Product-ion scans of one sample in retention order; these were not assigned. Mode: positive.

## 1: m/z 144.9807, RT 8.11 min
mz_values <- c(144.979, 135.045, 122.006, 121.964, 104.044, 85.031, 84.958)
intensity_values <- c(63, 13, 9, 100, 19, 9, 33)

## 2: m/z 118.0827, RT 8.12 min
mz_values <- c(118.084, 113.959, 107.946, 76.930)
intensity_values <- c(100, 5, 8, 5)

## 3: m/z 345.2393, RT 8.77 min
mz_values <- c(345.240, 343.175, 333.168, 306.243, 302.984, 301.867, 187.993, 163.070, 162.962, 143.089)
intensity_values <- c(100, 5, 4, 7, 5, 4, 4, 5, 5, 6)

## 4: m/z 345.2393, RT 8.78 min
mz_values <- c(345.237, 342.774, 341.220, 302.097, 295.140, 294.852, 286.922, 285.263, 285.183, 283.919, 264.853, 241.948, 171.005, 158.992, 141.004, 124.036, 123.110, 115.072)
intensity_values <- c(100, 5, 10, 11, 13, 9, 14, 7, 7, 11, 12, 10, 10, 7, 15, 17, 7, 7)

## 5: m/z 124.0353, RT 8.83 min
mz_values <- c(124.032, 116.975, 116.957, 99.948, 82.933, 79.053)
intensity_values <- c(100, 38, 27, 32, 55, 44)

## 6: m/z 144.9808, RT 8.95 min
mz_values <- c(144.979, 135.968, 133.960, 131.956, 124.168, 122.962, 122.048, 121.963, 116.993, 116.002, 103.048, 84.956)
intensity_values <- c(55, 7, 9, 14, 8, 5, 4, 100, 6, 7, 10, 7)

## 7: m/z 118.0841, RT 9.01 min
mz_values <- c(118.086, 94.941)
intensity_values <- c(100, 21)

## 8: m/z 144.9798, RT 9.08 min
mz_values <- c(144.981, 142.001, 132.951, 131.959, 123.963, 121.964, 104.888, 84.956)
intensity_values <- c(31, 4, 6, 22, 24, 100, 5, 6)

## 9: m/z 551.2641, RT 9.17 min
mz_values <- c(551.259, 549.245, 548.047, 538.004, 534.263, 533.264, 506.016, 495.275, 493.214, 463.206, 462.939, 402.898, 393.209, 377.181, 356.172, 301.937, 301.161, 251.151)
intensity_values <- c(100, 4, 3, 4, 9, 13, 3, 4, 4, 5, 4, 4, 3, 4, 4, 4, 4, 4)

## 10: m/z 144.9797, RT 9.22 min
mz_values <- c(144.981, 131.959, 131.032, 123.959, 121.962, 120.976)
intensity_values <- c(57, 68, 8, 5, 100, 6)

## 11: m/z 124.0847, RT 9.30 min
mz_values <- c(124.085, 115.962, 84.041)
intensity_values <- c(100, 8, 9)

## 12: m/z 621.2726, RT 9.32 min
mz_values <- c(621.271, 593.288, 549.247, 548.220, 547.290, 521.261, 520.251, 519.238, 475.249, 467.231, 433.205, 420.204, 404.369, 275.945, 253.116, 248.051, 195.963, 140.994)
intensity_values <- c(100, 5, 15, 5, 6, 9, 7, 15, 10, 6, 7, 8, 6, 6, 6, 6, 6, 5)

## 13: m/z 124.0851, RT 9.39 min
mz_values <- c(124.086, 124.061, 124.038, 123.968, 123.089)
intensity_values <- c(100, 8, 13, 7, 5)

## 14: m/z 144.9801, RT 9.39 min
mz_values <- c(131.961, 123.963, 121.963)
intensity_values <- c(14, 8, 100)

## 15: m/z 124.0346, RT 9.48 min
mz_values <- c(124.035, 115.935, 110.928, 107.058)
intensity_values <- c(100, 20, 29, 32)

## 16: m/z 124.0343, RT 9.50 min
mz_values <- c(124.035, 115.962, 110.934, 107.055, 82.923)
intensity_values <- c(100, 18, 19, 24, 12)

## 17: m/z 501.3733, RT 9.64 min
mz_values <- c(456.799, 437.007, 408.040, 375.077, 370.769, 354.175, 280.029, 180.976, 179.056)
intensity_values <- c(66, 59, 72, 76, 38, 72, 72, 55, 100)

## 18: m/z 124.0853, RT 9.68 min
mz_values <- c(124.085, 105.942)
intensity_values <- c(100, 9)

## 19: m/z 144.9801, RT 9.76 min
mz_values <- c(144.981, 133.957, 132.020, 131.964, 123.964, 121.963, 102.969, 84.960)
intensity_values <- c(44, 3, 3, 16, 11, 100, 4, 3)

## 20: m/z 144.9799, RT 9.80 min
mz_values <- c(144.981, 131.958, 123.960, 121.962, 104.047, 103.953)
intensity_values <- c(47, 12, 17, 100, 4, 7)

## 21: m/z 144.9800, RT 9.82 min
mz_values <- c(144.979, 131.959, 123.962, 122.967, 121.965, 113.915, 104.046, 80.932)
intensity_values <- c(18, 20, 10, 5, 100, 6, 6, 5)

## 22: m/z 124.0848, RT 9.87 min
mz_values <- c(124.084, 120.968)
intensity_values <- c(100, 5)

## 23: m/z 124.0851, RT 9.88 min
mz_values <- c(124.083, 124.035, 123.961, 123.938)
intensity_values <- c(100, 49, 6, 11)

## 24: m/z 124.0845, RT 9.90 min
mz_values <- c(124.084, 115.964, 92.945)
intensity_values <- c(100, 11, 6)

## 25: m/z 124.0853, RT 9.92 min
mz_values <- c(124.086, 115.960)
intensity_values <- c(100, 7)

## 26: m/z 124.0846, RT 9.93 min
mz_values <- c(124.085, 83.925)
intensity_values <- c(100, 6)

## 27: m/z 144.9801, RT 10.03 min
mz_values <- c(144.981, 132.957, 131.956, 123.964, 122.974, 122.017, 121.964, 105.955, 86.059)
intensity_values <- c(56, 5, 19, 21, 11, 7, 100, 6, 10)

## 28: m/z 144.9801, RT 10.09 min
mz_values <- c(144.981, 131.978, 131.959, 123.962, 122.025, 121.964, 116.000, 102.890, 101.928)
intensity_values <- c(19, 6, 16, 8, 4, 100, 4, 3, 5)

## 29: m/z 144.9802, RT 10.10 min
mz_values <- c(144.979, 140.987, 131.960, 123.963, 122.967, 121.963, 115.957, 103.950, 102.971)
intensity_values <- c(52, 5, 50, 4, 10, 100, 4, 4, 7)

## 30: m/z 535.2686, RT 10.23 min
mz_values <- c(535.267, 508.283, 507.272, 507.184, 506.231, 462.244, 448.255, 447.214, 435.257, 434.235, 433.209, 420.218, 419.218, 405.205, 374.147, 326.157, 303.159, 141.987)
intensity_values <- c(100, 4, 6, 3, 8, 4, 6, 11, 9, 6, 4, 5, 5, 5, 4, 3, 3, 3)

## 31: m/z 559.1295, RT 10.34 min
mz_values <- c(559.131, 557.247, 547.371, 544.979, 539.638, 518.851, 448.143, 419.051, 415.114, 380.910, 375.092, 372.097, 371.024, 332.976, 311.296, 291.957, 281.018, 247.154)
intensity_values <- c(100, 2, 2, 4, 2, 2, 2, 2, 2, 2, 2, 3, 2, 2, 2, 3, 2, 2)

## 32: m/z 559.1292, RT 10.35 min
mz_values <- c(559.129, 533.454, 503.203, 498.826, 497.990, 373.102, 371.102, 360.061, 359.063, 359.035, 358.076, 355.059, 287.010, 249.782, 245.906, 225.058, 223.061, 99.088)
intensity_values <- c(100, 3, 3, 3, 4, 7, 3, 3, 4, 3, 3, 4, 3, 4, 3, 3, 4, 3)

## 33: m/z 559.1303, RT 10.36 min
mz_values <- c(559.128, 534.064, 533.227, 514.650, 501.331, 469.055, 413.175, 373.108, 371.102, 368.901, 313.274, 301.058, 291.974, 251.969, 242.829, 223.067, 216.003, 141.000)
intensity_values <- c(100, 3, 3, 4, 3, 3, 3, 3, 3, 4, 3, 4, 6, 5, 4, 9, 3, 4)

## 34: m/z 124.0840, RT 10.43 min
mz_values <- c(124.085, 83.049)
intensity_values <- c(100, 6)

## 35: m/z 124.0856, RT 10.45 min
mz_values <- c(124.085, 121.075, 110.945)
intensity_values <- c(100, 5, 12)

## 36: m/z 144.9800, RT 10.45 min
mz_values <- c(144.981, 133.947, 131.959, 123.962, 122.970, 121.964)
intensity_values <- c(59, 4, 37, 13, 5, 100)

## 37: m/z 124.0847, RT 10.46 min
mz_values <- c(124.084, 115.962, 83.061)
intensity_values <- c(100, 3, 5)

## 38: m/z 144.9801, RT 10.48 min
mz_values <- c(144.978, 131.957, 123.964, 123.871, 121.963, 91.933)
intensity_values <- c(55, 27, 12, 2, 100, 2)

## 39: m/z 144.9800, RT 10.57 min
mz_values <- c(144.980, 133.915, 131.961, 123.959, 122.021, 121.964)
intensity_values <- c(42, 2, 26, 3, 3, 100)

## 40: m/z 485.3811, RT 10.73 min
mz_values <- c(485.383, 483.306, 386.242, 357.232, 330.706, 314.754, 296.857, 295.152, 208.946, 125.028)
intensity_values <- c(100, 6, 6, 4, 5, 6, 6, 6, 5, 13)

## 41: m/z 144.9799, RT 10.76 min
mz_values <- c(144.983, 131.962, 124.008, 123.963, 122.967, 121.963, 121.937)
intensity_values <- c(13, 10, 3, 2, 7, 100, 3)

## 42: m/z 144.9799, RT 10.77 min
mz_values <- c(144.981, 131.959, 124.015, 123.962, 121.964, 117.956, 108.942, 85.043)
intensity_values <- c(39, 15, 3, 22, 100, 3, 3, 4)

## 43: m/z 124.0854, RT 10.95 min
mz_values <- c(124.084, 120.971, 107.059, 82.924)
intensity_values <- c(100, 6, 6, 4)

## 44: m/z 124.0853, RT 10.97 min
mz_values <- c(124.085, 115.966, 107.056)
intensity_values <- c(100, 5, 3)

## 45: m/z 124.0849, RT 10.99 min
mz_values <- c(124.085, 121.007, 114.906)
intensity_values <- c(100, 5, 2)

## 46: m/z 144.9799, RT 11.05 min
mz_values <- c(144.980, 133.957, 131.959, 123.961, 121.964, 85.039)
intensity_values <- c(29, 2, 17, 7, 100, 3)

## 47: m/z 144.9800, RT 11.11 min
mz_values <- c(144.982, 134.950, 133.896, 131.960, 123.965, 121.964, 103.954)
intensity_values <- c(28, 3, 3, 17, 5, 100, 2)

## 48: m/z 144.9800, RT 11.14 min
mz_values <- c(144.981, 131.959, 123.960, 122.966, 121.964)
intensity_values <- c(43, 24, 8, 5, 100)

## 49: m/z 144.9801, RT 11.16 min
mz_values <- c(144.979, 131.960, 126.966, 123.963, 121.965, 103.947)
intensity_values <- c(30, 30, 3, 9, 100, 3)

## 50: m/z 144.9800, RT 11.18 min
mz_values <- c(144.979, 133.958, 132.959, 131.960, 123.961, 121.964, 112.964)
intensity_values <- c(27, 5, 3, 19, 4, 100, 2)

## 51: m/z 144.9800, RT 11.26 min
mz_values <- c(144.981, 131.957, 123.963, 121.963)
intensity_values <- c(32, 11, 5, 100)

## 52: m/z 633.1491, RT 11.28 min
mz_values <- c(633.154, 631.419, 624.087, 576.990, 569.804, 437.181, 433.088, 373.101, 372.100, 370.013, 362.013, 357.792, 356.068, 300.057, 299.045, 244.885, 233.153, 146.973)
intensity_values <- c(100, 7, 6, 8, 7, 6, 6, 10, 6, 5, 6, 8, 9, 8, 7, 7, 9, 7)

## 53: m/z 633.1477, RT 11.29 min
mz_values <- c(633.148, 630.551, 506.394, 475.299, 448.114, 373.101, 358.071, 357.062, 356.069, 341.986, 287.003, 285.008, 270.976, 227.042, 225.032, 224.062, 223.058, 111.078)
intensity_values <- c(100, 3, 2, 2, 2, 8, 3, 8, 4, 3, 4, 2, 2, 2, 3, 2, 4, 2)

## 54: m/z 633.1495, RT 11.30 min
mz_values <- c(633.152, 590.822, 580.030, 485.705, 448.107, 355.081, 347.039, 317.956, 300.062, 286.012, 227.033, 225.038, 223.061, 216.876, 209.124, 149.042, 123.040, 117.090)
intensity_values <- c(100, 3, 4, 4, 4, 6, 4, 3, 4, 4, 5, 4, 11, 3, 6, 4, 4, 6)

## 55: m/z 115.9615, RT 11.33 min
mz_values <- c(115.962, 110.957, 104.006, 92.996, 92.925, 91.998)
intensity_values <- c(100, 8, 15, 10, 9, 9)

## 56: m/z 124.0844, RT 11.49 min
mz_values <- c(124.085, 116.968, 84.047)
intensity_values <- c(100, 2, 3)

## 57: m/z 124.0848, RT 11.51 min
mz_values <- c(124.084, 115.963, 94.904, 84.055, 83.056)
intensity_values <- c(100, 2, 3, 4, 7)

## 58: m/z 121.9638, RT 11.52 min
mz_values <- c(121.963, 118.964, 108.950, 103.955)
intensity_values <- c(100, 12, 18, 5)

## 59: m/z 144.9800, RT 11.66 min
mz_values <- c(144.978, 133.955, 131.958, 123.964, 121.964, 104.041)
intensity_values <- c(28, 2, 27, 10, 100, 2)

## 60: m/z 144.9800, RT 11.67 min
mz_values <- c(144.982, 133.950, 131.960, 123.963, 121.964)
intensity_values <- c(27, 2, 21, 7, 100)

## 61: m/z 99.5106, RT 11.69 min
mz_values <- c(97.007, 87.997)
intensity_values <- c(100, 30)

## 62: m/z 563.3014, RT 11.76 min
mz_values <- c(563.301, 535.299, 530.983, 507.276, 477.159, 448.231, 447.216, 447.172, 435.242, 434.249, 433.189, 420.230, 419.231, 405.207, 373.244, 373.147, 216.001, 159.046)
intensity_values <- c(100, 7, 5, 5, 3, 3, 16, 3, 6, 9, 3, 7, 8, 4, 4, 3, 3, 3)

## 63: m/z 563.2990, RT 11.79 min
mz_values <- c(563.301, 560.403, 560.032, 536.276, 535.277, 534.261, 520.057, 447.214, 441.881, 436.263, 434.262, 419.236, 405.211, 381.209, 280.255, 265.882, 245.065, 151.158)
intensity_values <- c(100, 8, 16, 12, 19, 6, 8, 10, 7, 12, 11, 8, 7, 9, 7, 8, 6, 12)

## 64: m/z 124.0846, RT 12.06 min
mz_values <- c(124.085, 107.059)
intensity_values <- c(100, 2)

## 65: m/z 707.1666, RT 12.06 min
mz_values <- c(707.163, 705.474, 663.026, 579.647, 574.049, 509.219, 446.084, 373.101, 366.160, 360.025, 357.069, 299.059, 286.989, 282.047, 268.996, 241.078, 223.061, 91.055)
intensity_values <- c(100, 5, 4, 3, 3, 4, 3, 4, 4, 5, 5, 5, 3, 5, 3, 5, 6, 4)

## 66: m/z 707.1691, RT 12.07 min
mz_values <- c(707.166, 669.446, 447.113, 431.096, 417.385, 387.724, 373.107, 372.110, 371.105, 357.062, 355.067, 349.239, 347.933, 285.008, 225.036, 194.126, 143.041, 80.946)
intensity_values <- c(100, 2, 2, 1, 1, 1, 3, 2, 3, 2, 2, 1, 1, 2, 2, 1, 1, 1)

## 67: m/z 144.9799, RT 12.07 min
mz_values <- c(144.980, 131.960, 123.961, 121.964)
intensity_values <- c(23, 16, 5, 100)

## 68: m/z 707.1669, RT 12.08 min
mz_values <- c(707.171, 703.478, 656.827, 622.370, 612.868, 431.169, 382.800, 374.100, 323.112, 305.988, 304.806, 243.084, 223.082, 215.996, 159.984, 149.056, 140.068, 80.946)
intensity_values <- c(100, 3, 4, 3, 3, 3, 3, 3, 4, 3, 3, 2, 3, 3, 3, 3, 3, 3)

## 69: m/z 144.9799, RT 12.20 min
mz_values <- c(144.980, 131.961, 123.964, 121.964)
intensity_values <- c(41, 22, 5, 100)

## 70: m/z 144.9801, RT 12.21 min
mz_values <- c(144.980, 131.959, 123.962, 121.964)
intensity_values <- c(33, 20, 3, 100)

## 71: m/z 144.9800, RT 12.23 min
mz_values <- c(144.978, 133.956, 131.961, 123.963, 122.970, 121.964, 85.038)
intensity_values <- c(40, 3, 25, 8, 2, 100, 3)

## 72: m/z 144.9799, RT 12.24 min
mz_values <- c(144.980, 131.961, 123.961, 122.968, 121.964)
intensity_values <- c(27, 16, 8, 2, 100)

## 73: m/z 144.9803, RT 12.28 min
mz_values <- c(144.980, 131.960, 121.964, 121.939)
intensity_values <- c(28, 14, 100, 2)

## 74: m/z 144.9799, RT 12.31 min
mz_values <- c(144.980, 133.957, 131.958, 123.962, 121.963)
intensity_values <- c(35, 5, 21, 8, 100)

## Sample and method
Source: Citrus sinensis
Mass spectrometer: maXis 4G
Study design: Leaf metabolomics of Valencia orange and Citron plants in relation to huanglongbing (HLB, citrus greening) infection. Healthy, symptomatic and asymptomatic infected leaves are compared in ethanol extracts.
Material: leaf
Extract: ethanol
Strain: Valencia orange
Dataset: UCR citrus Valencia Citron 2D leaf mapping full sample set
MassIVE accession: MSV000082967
